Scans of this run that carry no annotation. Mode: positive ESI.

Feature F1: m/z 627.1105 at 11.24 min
# MZ	Int.
624.033	999
624.383	422
380.244	239
625.033	239
625.322	156
623.039	130
447.291	117
560.025	116
233.178	106
467.303	106
530.369	102
409.272	100
623.961	99
496.832	95
625.383	85

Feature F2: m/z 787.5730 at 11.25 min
# MZ	Int.
787.571	999
785.522	315
786.014	181
319.225	87
784.547	68
784.204	50
184.074	48
783.869	45
614.486	36
613.482	35
491.341	34
219.030	32
417.221	29

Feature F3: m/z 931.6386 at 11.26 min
# MZ	Int.
931.638	999
928.648	33
591.374	19
200.123	17
929.691	16
359.206	15
929.147	15
707.452	15
341.196	13
765.506	13
417.251	12
87.045	12
99.081	10
175.130	10
761.554	10
795.543	10
881.585	10
679.464	10

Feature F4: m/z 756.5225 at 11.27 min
# MZ	Int.
756.528	999
753.519	59
753.582	50
743.543	43
370.340	40
641.515	39
165.093	38
461.325	38

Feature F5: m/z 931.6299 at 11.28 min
# MZ	Int.
931.631	999
928.644	30
87.044	26
157.124	24
533.333	22
929.653	19
929.143	18
591.371	18
117.092	16
928.141	15
907.614	15
475.286	15
649.420	14
908.632	12
708.468	12
99.082	11
707.467	11
200.120	10
737.494	10
246.100	10

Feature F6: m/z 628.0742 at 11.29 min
# MZ	Int.
628.076	999
319.227	119
625.035	101
625.386	99
625.918	59
389.255	56
452.293	53
626.416	47
625.325	43
505.329	42
612.740	42
613.433	40
613.733	40
319.190	40

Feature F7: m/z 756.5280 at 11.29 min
# MZ	Int.
756.527	999
455.335	52
753.544	43

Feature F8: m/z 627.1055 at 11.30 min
# MZ	Int.
624.034	999
625.309	222
624.381	160
625.035	151
623.026	127
625.395	125
613.078	122
623.371	122
612.747	98
542.013	88
375.252	75

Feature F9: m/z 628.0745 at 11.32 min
# MZ	Int.
628.079	999
625.306	80
625.382	78
626.319	67
612.742	63
319.228	49
563.387	48
624.383	45
625.041	44
313.280	42
560.499	40

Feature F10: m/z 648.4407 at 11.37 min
# MZ	Int.
648.442	999
645.511	253
646.513	141
509.456	56
645.444	38
621.421	32
531.447	27
646.378	24
333.243	24
496.320	22

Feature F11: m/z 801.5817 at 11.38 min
# MZ	Int.
801.583	999
799.484	369
799.567	200
319.230	62
505.353	51
545.344	50
614.492	49
613.475	38
798.534	35
798.601	34

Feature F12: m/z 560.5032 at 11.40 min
# MZ	Int.
560.504	999
515.327	24

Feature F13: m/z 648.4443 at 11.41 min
# MZ	Int.
648.443	999
645.508	60
646.511	54
438.289	17
409.270	17
467.310	16
525.350	16
117.091	14
645.430	14
438.789	12
429.279	11

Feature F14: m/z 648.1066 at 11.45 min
# MZ	Int.
648.107	999
645.506	31
632.432	16
621.412	14
646.516	14
632.093	12
389.251	12
380.249	11
264.271	10
505.339	10
563.378	9
645.415	8
447.292	8
452.287	7
646.463	7
409.267	7
496.327	7
175.140	6
255.164	6
467.299	6
438.795	6

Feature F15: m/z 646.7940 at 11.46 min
# MZ	Int.
505.336	999
389.252	815
632.391	810
447.291	712
438.289	626
175.134	486
215.147	481
244.173	459
621.416	459
380.246	421
612.420	421
632.749	421
264.267	416
423.270	410

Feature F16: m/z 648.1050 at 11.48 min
# MZ	Int.
648.107	999
632.422	18
632.083	16
645.520	15
447.302	12
632.754	10
646.459	9
496.837	8
505.336	7
331.208	7
604.422	6
400.264	6
563.384	6
621.425	6
526.356	6
409.777	6

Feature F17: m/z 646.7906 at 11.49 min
# MZ	Int.
632.429	999
447.295	730
632.085	708
438.285	579
467.312	568
496.335	553
621.417	465
117.093	431
533.334	409
591.370	375
622.032	363
643.240	348
244.167	340
389.252	340
554.887	325
633.096	322
423.267	310
554.368	295
563.378	291
644.606	291
525.346	288
642.627	288

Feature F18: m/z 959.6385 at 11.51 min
# MZ	Int.
959.643	999
649.422	29
707.454	27
117.090	26
87.044	23
533.335	20
591.374	19
823.551	19
957.663	17
881.576	17
475.293	14
939.635	12

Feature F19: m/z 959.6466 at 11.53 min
# MZ	Int.
959.638	999
957.169	28
87.044	23
957.657	21
533.329	20
707.450	20
591.375	18
958.137	17
417.249	16
765.497	16
957.756	15
873.061	15
881.572	15

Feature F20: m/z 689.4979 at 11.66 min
# MZ	Int.
689.499	999
571.471	165
667.791	147
549.491	108
687.540	90
407.242	84
687.494	79
686.452	77
550.502	72
369.355	68
667.472	65
183.063	62
141.019	60
435.275	59
667.437	56
668.129	56
686.548	50
686.792	49
667.100	48
161.135	46
687.119	45
686.117	44

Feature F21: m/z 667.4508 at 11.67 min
# MZ	Int.
667.452	999
651.437	27
651.767	24
591.379	15
563.385	14
481.304	13
467.302	12
496.325	11
646.928	11
467.811	10

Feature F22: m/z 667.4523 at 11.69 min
# MZ	Int.
667.451	999
651.436	37
651.773	28
533.335	17
505.332	14
417.245	11
447.301	11
652.105	10
496.842	10
621.426	9
409.270	9
563.367	9
380.251	8
175.133	8
475.290	8
511.334	8
665.539	7
646.427	7
525.351	7
467.805	6

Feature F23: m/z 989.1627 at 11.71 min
# MZ	Int.
989.164	999
707.450	22
649.409	18
986.704	17
902.087	16

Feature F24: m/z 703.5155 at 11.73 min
# MZ	Int.
703.516	999
549.484	104
447.274	99
699.964	90
132.104	58
571.470	57
701.546	54
335.217	52

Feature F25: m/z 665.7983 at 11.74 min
# MZ	Int.
651.763	999
663.472	906
438.292	871
447.292	825
409.265	813
636.097	807
651.430	743
467.306	720
417.244	709
510.566	569
591.372	552
186.122	529
505.329	523
663.540	517
117.093	505
394.248	482
663.424	482

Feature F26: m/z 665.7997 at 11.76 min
# MZ	Int.
447.290	999
389.251	985
651.776	941
651.433	841
663.459	779
438.287	707
495.277	540
652.437	507
663.539	483
117.091	469
525.353	440
467.314	435
468.320	421
505.333	406
662.512	401
371.253	392
511.566	382

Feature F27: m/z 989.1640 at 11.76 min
# MZ	Int.
989.169	999
649.414	49
986.681	28

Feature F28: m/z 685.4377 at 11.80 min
# MZ	Int.
685.438	999

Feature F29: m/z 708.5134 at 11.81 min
# MZ	Int.
663.455	999
607.393	992
551.331	869
495.268	613
664.461	444
608.396	414
552.333	384
496.272	178
665.464	123
439.204	100
708.510	97
609.398	85
705.531	84
553.339	71
705.802	57
497.274	55
706.532	51
706.136	35
663.370	34
706.477	33
440.212	33
664.382	30

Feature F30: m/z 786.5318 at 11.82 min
# MZ	Int.
124.088	999
125.083	379
123.093	212
551.331	111
607.393	107
663.454	83
495.273	63
608.394	57
786.522	53
127.087	33
126.090	32
664.454	29
783.544	28

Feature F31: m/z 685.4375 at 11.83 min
# MZ	Int.
685.437	999

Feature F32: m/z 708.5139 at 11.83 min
# MZ	Int.
607.391	999
663.456	944
551.331	857
495.268	714
664.459	502
608.396	430
552.333	297
496.270	167
665.465	118
708.512	100
705.526	95
609.400	85
439.206	82
553.338	77
497.272	50
706.523	37
705.464	36
440.218	27
705.797	26
706.461	23
706.139	23
687.474	20

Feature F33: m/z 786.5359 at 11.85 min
# MZ	Int.
124.088	999
125.084	356
123.092	107
551.332	88
607.400	59
663.451	57
127.087	50
608.398	38
126.077	34
495.264	30
783.529	27
552.333	24

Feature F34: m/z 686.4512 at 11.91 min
# MZ	Int.
686.452	999
671.121	45
683.436	38
670.791	28
655.452	18
394.242	14
671.452	14
684.429	13
481.310	13

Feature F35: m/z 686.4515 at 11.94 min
# MZ	Int.
686.453	999
671.121	64
670.788	42
683.443	27
671.454	25
481.302	18
679.456	13
452.302	13

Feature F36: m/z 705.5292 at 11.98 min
# MZ	Int.
705.531	999
703.533	387
449.293	161
686.802	137
687.137	125
477.319	121
702.538	111
687.471	90
183.068	76
545.443	61
686.123	59
686.461	56
523.488	56
663.446	48

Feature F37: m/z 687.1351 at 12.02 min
# MZ	Int.
687.135	999
685.439	67
671.109	16
467.309	15
684.449	11
671.792	11
563.469	11
409.265	10
685.537	9
313.202	9
375.291	9
496.836	9
496.340	8
554.373	8
380.243	8
671.456	8
452.294	7
351.233	7
505.339	7
672.445	7
447.299	6

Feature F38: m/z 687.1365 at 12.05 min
# MZ	Int.
687.137	999
685.438	80
670.780	12
554.386	11
467.312	11
679.457	10
389.254	10
467.812	10
409.258	9
505.341	9
671.457	9
447.297	8
313.204	8
685.324	8
438.291	8
409.768	7
563.467	7
380.243	7

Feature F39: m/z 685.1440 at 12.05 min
# MZ	Int.
670.778	999
683.434	841
563.374	787
467.303	738
447.295	672
409.268	660
505.336	647
496.331	617
313.193	563
438.793	545
682.411	515
525.363	502
389.255	490
679.467	472

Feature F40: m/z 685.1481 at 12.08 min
# MZ	Int.
683.431	999
467.313	854
671.119	821
615.496	757
447.291	698
186.128	596
683.389	553
681.540	478
679.467	467
621.417	440
389.259	419
468.318	419

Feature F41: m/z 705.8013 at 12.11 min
# MZ	Int.
705.799	999
686.801	153
703.549	141
703.515	117
687.134	93
687.475	85
690.460	84
702.536	69
690.124	62
703.446	43
687.815	41
690.803	41

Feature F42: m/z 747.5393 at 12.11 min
# MZ	Int.
747.541	999
197.043	340
745.527	295
491.299	122
551.505	108
703.550	86
744.494	68
744.550	55
184.076	54
552.510	49
573.486	45
492.305	41
744.154	40
744.832	35
489.277	35

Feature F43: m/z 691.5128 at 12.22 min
# MZ	Int.
691.513	999
551.502	186
435.275	163
573.485	127
552.504	87
574.491	84
689.551	61
436.274	43
688.148	43
688.526	40
239.240	34
688.473	24
407.231	22

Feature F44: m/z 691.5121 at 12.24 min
# MZ	Int.
691.514	999
551.505	185
573.488	145
435.273	143
552.506	80
141.018	63
574.490	61
689.531	40
436.279	32
239.235	21
553.511	17
413.285	15
689.449	15
575.501	15
437.286	12
688.548	12
687.812	11
109.101	10
407.245	9
688.158	9
551.388	8

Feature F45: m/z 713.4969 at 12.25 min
# MZ	Int.
301.212	999
713.493	825
711.432	364
613.476	211
302.216	204
375.254	122
329.245	60
599.504	59
577.522	57
273.181	56
162.997	53
335.255	53
357.239	51
614.474	43
435.275	42
457.259	40
458.261	36
578.531	34
274.183	30
137.019	28
319.223	27

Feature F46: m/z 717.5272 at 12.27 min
# MZ	Int.
717.530	999
301.213	200
599.502	183
577.521	155
435.273	137
714.499	121
302.216	109
715.540	75
715.517	65
461.292	56
141.018	56
600.502	55
578.523	45
614.479	37
436.280	36
239.236	31
715.805	31
715.438	27
458.265	26
375.246	26
462.284	24

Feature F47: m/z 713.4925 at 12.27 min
# MZ	Int.
301.211	999
711.428	700
713.493	636
577.521	205
599.490	155
329.246	125
302.212	121
435.272	118
375.251	112
613.475	97
578.527	79
457.255	71
141.019	71
335.257	67
614.490	63
600.504	57
461.292	52
273.180	51

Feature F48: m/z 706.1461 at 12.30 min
# MZ	Int.
706.147	999
449.291	61
573.491	34
703.549	26
155.031	26
679.466	24
467.311	24

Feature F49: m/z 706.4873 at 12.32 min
# MZ	Int.
706.485	999
449.287	103
551.500	64
573.490	55
427.311	49
574.491	37
155.032	28
239.238	27
447.292	22
450.300	21
703.535	20
552.525	15
690.463	15
409.264	15

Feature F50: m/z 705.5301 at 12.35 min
# MZ	Int.
705.528	999
449.290	185
551.503	92
155.033	69
573.485	58
450.289	53
552.508	40
574.489	31
239.240	25
702.535	20
525.352	18
703.537	16
428.309	16
451.304	14
427.312	13
389.248	13
421.252	12
313.271	11
322.197	11

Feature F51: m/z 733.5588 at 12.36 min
# MZ	Int.
733.558	999
731.547	630
477.322	78
505.354	66
211.096	58
475.306	47
478.323	42
577.524	39
449.293	37
523.477	31
506.352	28
599.497	26
476.309	25
578.523	23
95.086	23
600.508	20
155.035	19
730.505	19
730.574	16

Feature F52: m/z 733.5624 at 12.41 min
# MZ	Int.
733.562	999
731.545	360
211.096	118
477.315	95
730.563	92
523.474	70

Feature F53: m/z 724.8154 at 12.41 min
# MZ	Int.
724.812	999
706.477	240
706.149	203
685.436	194
686.443	103
721.473	90
721.557	80
707.142	77

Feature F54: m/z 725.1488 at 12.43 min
# MZ	Int.
725.145	999
706.154	116
706.488	105
685.433	100
706.817	99
709.468	69
707.464	46
709.813	37
685.395	34

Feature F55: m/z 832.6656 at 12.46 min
# MZ	Int.
832.667	999
830.640	24
829.636	22
830.576	13

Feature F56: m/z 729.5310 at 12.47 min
# MZ	Int.
729.528	999
179.033	188
727.470	177
725.816	175
727.975	157
726.155	109
706.485	98
473.286	85
706.151	68
685.436	50
726.494	46
474.292	44
551.495	44
706.824	40
451.303	35
707.148	30
573.483	30
552.503	29
686.438	29
725.489	29
726.824	22

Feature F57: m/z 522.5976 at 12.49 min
# MZ	Int.
522.598	999
520.582	46

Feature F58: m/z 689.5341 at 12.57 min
# MZ	Int.
689.535	999
686.447	271
687.127	184
687.460	175
686.794	106
686.121	91
523.469	68
545.459	57

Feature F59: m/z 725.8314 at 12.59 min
# MZ	Int.
725.827	999
685.437	153
591.497	127
315.226	112
301.214	85
709.815	75
706.147	54
319.226	52
686.431	51
592.503	47

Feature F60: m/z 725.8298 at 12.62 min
# MZ	Int.
725.827	999
301.213	181
315.231	118
685.435	97
591.500	89
375.253	44
627.484	38

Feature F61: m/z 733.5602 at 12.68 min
# MZ	Int.
733.560	999
477.325	160
731.542	73
183.064	66
478.321	62
573.484	57
730.566	36
551.502	33
455.337	32
666.581	31
552.508	30
574.501	19
449.285	18
239.240	16
475.306	13
313.277	12

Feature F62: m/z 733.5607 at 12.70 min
# MZ	Int.
733.559	999
666.579	211
731.547	169
477.319	122
183.064	111
667.587	83
551.504	51
478.318	45
573.488	43
552.502	40
730.568	37
475.302	32
449.292	26
239.239	24
455.333	23
574.479	21
184.069	21

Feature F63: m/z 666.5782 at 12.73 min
# MZ	Int.
666.581	999
510.569	32
663.431	29
282.326	27
646.430	27

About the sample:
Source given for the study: food metagenome
MS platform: maXis
Sample: method: C18 reverse phase, positive ESI, maXis Impact HD; extract: ethanol-water; material: food
Dataset: GFOP - Food - Plate1-26;28
Tags: Food, Global FoodOmics, GFOP, Beverage
